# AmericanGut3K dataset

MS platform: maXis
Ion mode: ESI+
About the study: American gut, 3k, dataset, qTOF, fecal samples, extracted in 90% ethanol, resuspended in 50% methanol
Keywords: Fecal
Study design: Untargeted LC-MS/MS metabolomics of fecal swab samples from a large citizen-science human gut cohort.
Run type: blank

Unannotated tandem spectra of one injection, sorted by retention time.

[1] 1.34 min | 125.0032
- Top (>50%): 84.959
- Mid (5-20%): 102.971; 115.940; 116.966; 83.066; 99.949; 115.962; 93.982; 120.982
- Low (<5%): 95.931; 105.957

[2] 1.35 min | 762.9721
- Top (>50%): 739.964; 721.950; 677.965; 602.027; 695.974
- High (20-50%): 540.000; 740.972
- Mid (5-20%): 678.963; 229.921; 722.958; 696.974; 455.997; 519.997; 582.013; 373.968; 517.995; 477.983; 676.318; 204.975; 481.977; 705.960; 742.974; 247.929; 289.946; 188.004; 460.991; 564.030; 439.993; 622.276; 643.715; 83.892; 228.906; 254.924; 275.895; 622.012; 250.916

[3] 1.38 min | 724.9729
- Top (>50%): 701.967; 724.982
- High (20-50%): 703.962; 582.019; 702.967
- Mid (5-20%): 562.010; 602.032; 681.955; 711.952; 677.983; 131.962; 518.002; 274.932; 540.024; 704.974; 537.913; 583.018; 721.955; 712.981; 713.964; 477.986; 635.972; 683.972; 639.944; 499.010; 617.927; 637.940; 329.960; 412.975; 535.928; 622.026
- Low (<5%): 560.990; 354.946; 649.947; 539.909; 682.223

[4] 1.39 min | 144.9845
- Top (>50%): 121.966
- High (20-50%): 131.963
- Mid (5-20%): 122.023
- Low (<5%): 118.949; 100.994; 122.948; 117.977; 118.924; 121.936; 123.962; 84.957; 127.966; 131.935; 133.952

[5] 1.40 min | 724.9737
- Top (>50%): 724.977; 701.964; 703.964
- High (20-50%): 711.949; 582.010; 602.025
- Mid (5-20%): 713.962; 702.959; 683.947; 603.031; 351.012; 661.942; 242.930; 575.939; 667.357; 435.992; 681.954; 562.003; 249.038; 387.423; 664.961; 453.899; 583.027; 498.000; 663.960; 518.007; 540.005; 573.053; 695.961; 721.941; 393.974; 472.914; 721.972; 232.928; 301.838; 520.653

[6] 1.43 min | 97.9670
- Top (>50%): 87.005
- High (20-50%): 78.000
- Mid (5-20%): 97.968; 88.002; 82.999; 88.023; 85.106; 96.004

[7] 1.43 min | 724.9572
- Top (>50%): 701.964
- High (20-50%): 703.957; 582.023
- Mid (5-20%): 711.948; 518.013; 602.018; 562.001; 695.977; 637.956; 585.928; 270.005; 274.931; 412.889; 603.026; 228.005; 712.982; 495.911; 520.999; 643.626; 455.889; 663.945; 497.990; 239.853; 415.974; 428.875; 441.887; 544.019; 681.968; 499.999; 662.957; 555.923; 683.828; 683.954; 228.976; 351.960; 476.967

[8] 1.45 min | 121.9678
- Top (>50%): 121.965; 113.963
- Mid (5-20%): 111.968; 110.027; 116.967; 99.950; 115.942; 90.948; 80.979; 113.987; 90.929; 107.946; 93.064
- Low (<5%): 95.952; 104.010

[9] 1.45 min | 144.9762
- Top (>50%): 121.966; 131.961
- Mid (5-20%): 133.963; 128.986; 126.945; 123.965; 118.089
- Low (<5%): 84.945; 104.008; 116.971; 102.967; 118.914; 133.996; 127.981

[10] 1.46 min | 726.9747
- Top (>50%): 701.964; 724.977
- High (20-50%): 703.958; 726.972; 702.955
- Mid (5-20%): 582.009; 711.959; 704.990; 602.017; 681.963; 580.934; 371.965; 560.988; 562.017; 599.938; 537.909; 713.968; 712.956; 539.022; 455.975; 535.393; 622.019; 497.999; 540.984; 652.221; 324.858; 397.003; 675.272
- Low (<5%): 331.953; 644.034; 535.980; 373.943; 683.942; 637.971; 167.015; 529.238

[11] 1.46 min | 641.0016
- Top (>50%): 641.006; 602.021
- High (20-50%): 431.653; 583.615; 590.368; 582.018; 396.825; 545.496; 546.727; 612.806; 246.883; 452.734; 539.999; 562.010
- Mid (5-20%): 267.925; 287.937; 418.718; 443.730; 512.800; 601.972; 614.632; 356.741; 435.230; 583.752; 632.992

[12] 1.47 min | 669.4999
- Top (>50%): 622.028
- Mid (5-20%): 623.040; 602.015; 540.000; 251.941; 309.951; 422.702; 248.918; 349.960; 394.954; 547.299; 225.043; 267.946; 245.946; 570.704; 421.672; 528.299; 182.972
- Low (<5%): 290.810; 583.711; 602.714; 666.039; 167.966; 590.202; 625.200; 657.978; 229.922; 230.915; 268.927; 455.993; 535.820; 372.962; 398.804; 542.021; 598.635; 601.961

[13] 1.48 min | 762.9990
- Top (>50%): 739.967; 721.954; 677.965; 695.970
- High (20-50%): 602.020; 540.004; 393.973; 740.959
- Mid (5-20%): 722.954; 267.947; 518.007; 741.965; 477.984; 248.927; 675.981; 737.976; 331.953; 245.937; 541.007; 309.953; 679.968; 582.017; 678.952; 455.985; 591.937; 371.964; 737.919; 252.976; 701.952; 719.949; 519.987; 603.029; 433.983; 568.936; 248.976; 702.947

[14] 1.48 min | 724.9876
- Top (>50%): 701.964; 703.960
- High (20-50%): 582.020; 702.967; 711.955; 602.021
- Mid (5-20%): 681.941; 683.965; 518.007; 704.962; 637.949; 121.967; 182.973; 603.011; 542.005; 714.965; 721.947; 248.848; 530.400; 560.999; 435.984; 713.951; 562.016; 492.899; 497.996; 573.922; 665.795; 677.962; 225.889; 473.984; 540.989; 359.868; 677.175; 398.874; 412.977; 460.000

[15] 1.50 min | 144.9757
- Top (>50%): 121.966; 131.962
- Mid (5-20%): 122.019; 117.979; 116.974
- Low (<5%): 121.878; 131.053; 103.998

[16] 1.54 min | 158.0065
- Top (>50%): 106.991; 116.976; 158.003
- High (20-50%): 125.001; 128.952
- Mid (5-20%): 135.946; 133.979; 134.988; 139.965; 145.940; 117.936
- Low (<5%): 146.960; 134.967; 88.993; 117.977; 152.991; 78.997; 126.955; 153.959

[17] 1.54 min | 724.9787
- Top (>50%): 701.958; 724.978; 703.958
- High (20-50%): 702.964; 582.011
- Mid (5-20%): 562.010; 602.018; 711.953; 681.962; 713.960; 663.950; 610.807; 366.915; 476.001; 601.929; 619.543; 483.896; 622.032; 704.025; 336.919; 419.219; 573.926; 379.116; 454.034; 520.653; 652.721; 673.984; 704.966; 379.966; 338.355; 411.873; 515.926; 334.913; 599.921; 638.981; 195.910

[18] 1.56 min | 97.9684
- Top (>50%): 87.004; 77.998; 96.009
- High (20-50%): 97.970
- Mid (5-20%): 82.994; 86.005; 88.003; 95.011; 90.945; 88.991
- Low (<5%): 74.955; 84.947

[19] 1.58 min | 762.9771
- Top (>50%): 739.962; 721.955
- High (20-50%): 677.960; 602.026; 695.975
- Mid (5-20%): 722.952; 741.960; 540.000; 740.961; 393.975; 415.969; 603.018; 677.904; 457.980; 737.965; 331.953; 675.956; 329.953; 373.971; 475.990; 477.995; 349.967
- Low (<5%): 723.941; 337.960; 720.944; 289.942; 762.986; 329.864; 332.947; 247.931; 333.957; 351.960; 541.022; 678.969; 212.918; 413.968

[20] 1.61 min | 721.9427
- Top (>50%): 701.956; 582.013
- Mid (5-20%): 435.989; 623.940; 702.963; 712.947; 711.961; 622.024; 721.953; 291.899; 264.944; 603.032; 131.959; 369.920; 677.943; 562.032; 681.963; 328.964; 333.918; 378.914; 499.713; 533.670; 368.924; 616.349; 423.075; 703.957; 719.633; 279.947; 336.857; 568.001; 228.860; 312.923; 352.027; 242.922; 254.929; 263.927

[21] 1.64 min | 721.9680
- Top (>50%): 701.959
- Mid (5-20%): 703.969; 602.008; 562.003; 677.959; 702.978; 477.985; 711.943; 455.992; 582.020; 620.940; 119.913; 559.771; 288.934; 287.951; 316.938; 540.000; 418.878; 572.904; 289.950; 563.013; 310.989; 373.967; 713.952; 395.953; 512.730; 681.955; 413.985; 278.890; 341.867; 454.700; 465.880; 495.903; 517.946; 535.916; 579.918

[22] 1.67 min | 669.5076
- Top (>50%): 622.031
- Mid (5-20%): 623.034; 290.928; 383.799; 555.018; 285.949; 477.964; 574.943; 602.021; 556.822; 345.255; 311.015; 373.031; 540.022; 667.000; 248.928; 622.359; 641.986; 294.940; 635.674; 649.702; 472.868; 502.730; 518.808; 615.774; 515.149; 466.783; 591.214; 658.981; 245.934; 393.981; 430.741; 474.836; 518.728; 582.000; 657.991

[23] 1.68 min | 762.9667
- Top (>50%): 739.962
- High (20-50%): 721.945; 677.962; 602.036; 740.972
- Mid (5-20%): 695.964; 540.000; 678.963; 247.927; 519.991; 331.958; 737.970; 329.956; 582.018; 622.039; 174.983; 541.015; 675.969; 393.968; 696.960; 267.941; 322.849; 720.960; 705.979; 738.917; 415.977; 720.001; 246.918; 540.038; 719.968; 739.901; 737.901; 125.989; 140.029; 255.917; 477.977

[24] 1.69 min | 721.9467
- Top (>50%): 701.957
- High (20-50%): 582.013; 703.968; 711.934; 473.902
- Mid (5-20%): 602.015; 677.961; 622.031; 561.453; 678.971; 540.001; 269.003; 435.893; 650.811; 681.969; 593.455; 294.947; 353.961; 713.957; 323.863; 457.997; 551.932; 616.657; 661.938; 657.937; 540.456; 355.946; 642.503; 695.990; 336.945; 354.980; 643.618; 98.916; 235.876; 268.922; 483.203

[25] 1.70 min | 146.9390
- Top (>50%): 123.964; 133.959
- High (20-50%): 118.942; 124.015
- Mid (5-20%): 136.952; 90.948; 129.964; 118.966; 74.952; 106.001; 144.918; 100.935; 130.009
- Low (<5%): 105.953; 119.978

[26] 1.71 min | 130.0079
- Top (>50%): 130.008
- High (20-50%): 84.960; 106.993; 120.024; 78.999
- Mid (5-20%): 107.952; 116.985; 121.972; 88.955; 119.995; 125.005; 116.968; 118.944; 119.016; 110.976; 119.940; 106.917; 116.028; 114.970; 118.963; 115.992

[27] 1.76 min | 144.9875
- Top (>50%): 121.965
- High (20-50%): 131.960
- Mid (5-20%): 126.955; 118.942; 105.940
- Low (<5%): 121.934; 101.046; 117.982; 123.966

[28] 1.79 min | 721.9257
- Top (>50%): 701.967
- High (20-50%): 677.969; 702.959
- Mid (5-20%): 412.965; 681.944; 602.030; 703.953; 345.759; 453.729; 521.979; 247.897; 480.897; 561.932; 711.978; 369.722; 455.978; 496.979; 349.973; 369.865; 704.310; 309.950; 349.864; 562.019; 650.462; 310.985; 534.399; 659.922; 361.844; 645.918; 472.736; 637.954; 683.948; 250.934; 332.985; 358.783; 480.813

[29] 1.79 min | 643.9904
- Top (>50%): 641.039; 467.983
- High (20-50%): 461.743; 595.747; 479.968; 545.244; 377.977; 518.020; 393.959; 447.802; 475.997; 603.026; 603.175; 182.963; 246.921; 225.965; 372.839; 428.002; 622.033; 393.782; 439.792; 531.570; 612.872; 467.122; 628.699; 631.007; 639.958; 642.001; 322.885; 334.934; 338.139; 398.782; 416.977; 118.965; 611.674

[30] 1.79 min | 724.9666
- Top (>50%): 701.963
- High (20-50%): 703.960; 582.022
- Mid (5-20%): 713.952; 602.026; 677.962; 682.964; 455.998; 619.944; 562.021; 503.465; 702.965; 380.982; 711.951; 131.962; 604.040; 712.974; 681.958; 704.937; 315.879; 539.998; 547.926; 603.013; 311.930; 685.938; 423.880; 572.969; 309.948; 318.896; 367.942; 497.987; 701.726; 370.951; 712.876; 285.948; 291.945

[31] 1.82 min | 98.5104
- Top (>50%): 87.004
- High (20-50%): 77.999
- Mid (5-20%): 79.001; 82.995; 96.009; 90.947

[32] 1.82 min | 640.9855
- Top (>50%): 602.016; 207.975; 514.424
- High (20-50%): 186.966; 351.839; 307.042; 544.838; 576.703; 540.007; 265.899; 491.688; 623.014; 624.749; 522.000; 375.960; 419.216; 476.006; 538.017; 318.952; 507.244; 148.949; 253.065; 289.132; 518.004; 519.982; 523.701; 500.002; 290.002; 462.715; 465.919

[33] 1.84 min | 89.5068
- Top (>50%): 87.004
- Mid (5-20%): 77.998; 82.996; 78.999
- Low (<5%): 88.003

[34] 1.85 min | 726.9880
- Top (>50%): 724.983
- High (20-50%): 726.978; 701.954; 703.949; 582.014
- Mid (5-20%): 711.961; 681.959; 702.956; 704.962; 562.011; 617.931; 413.891; 477.994; 602.239; 663.292; 713.157; 491.729; 540.005; 705.960; 83.085; 434.921; 374.341; 490.906; 563.797; 209.949; 355.906; 537.274; 553.677; 639.778; 292.983; 310.997; 411.209; 435.981; 560.985; 493.916; 579.930

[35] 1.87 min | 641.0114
- Top (>50%): 641.006
- High (20-50%): 602.023; 468.812; 342.700; 384.382; 333.942; 583.828; 466.818; 371.961; 493.687
- Mid (5-20%): 268.933; 577.955; 391.980; 260.872; 349.871; 418.804; 434.264; 288.822; 604.748; 611.418; 545.730; 600.637; 605.659; 309.956; 451.920; 411.137; 543.746; 229.017; 602.096

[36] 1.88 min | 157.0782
- Top (>50%): 116.976; 106.991
- High (20-50%): 125.003; 134.985
- Mid (5-20%): 135.945; 128.952; 106.050; 114.972; 143.015; 95.972; 144.952; 139.079; 138.964; 124.966

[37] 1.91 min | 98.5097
- Top (>50%): 87.005
- High (20-50%): 77.998
- Mid (5-20%): 88.004; 82.996; 97.010; 86.005; 74.955; 90.948

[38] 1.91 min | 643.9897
- Top (>50%): 641.008; 602.031
- High (20-50%): 352.951; 558.930; 306.305; 220.965; 574.216; 540.006; 604.343; 641.493; 247.936; 280.819; 385.221; 296.967; 404.687; 640.926; 611.034; 513.720
- Mid (5-20%): 194.864; 354.822; 465.745; 496.976; 603.025; 582.022; 589.969; 384.794; 497.991; 516.881; 394.957; 619.966; 288.796; 545.129

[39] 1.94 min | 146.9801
- Top (>50%): 123.964
- High (20-50%): 118.943; 146.980; 133.961
- Mid (5-20%): 136.954; 121.967; 131.961
- Low (<5%): 128.043; 128.938; 90.902; 132.956; 125.906; 125.987; 133.996; 119.976; 88.982; 106.002; 124.011

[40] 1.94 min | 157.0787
- Top (>50%): 106.993; 125.001; 116.976
- Mid (5-20%): 130.007; 128.960; 74.936; 143.017; 134.985; 144.972
- Low (<5%): 139.961; 145.938; 97.062; 107.948; 115.957; 78.997
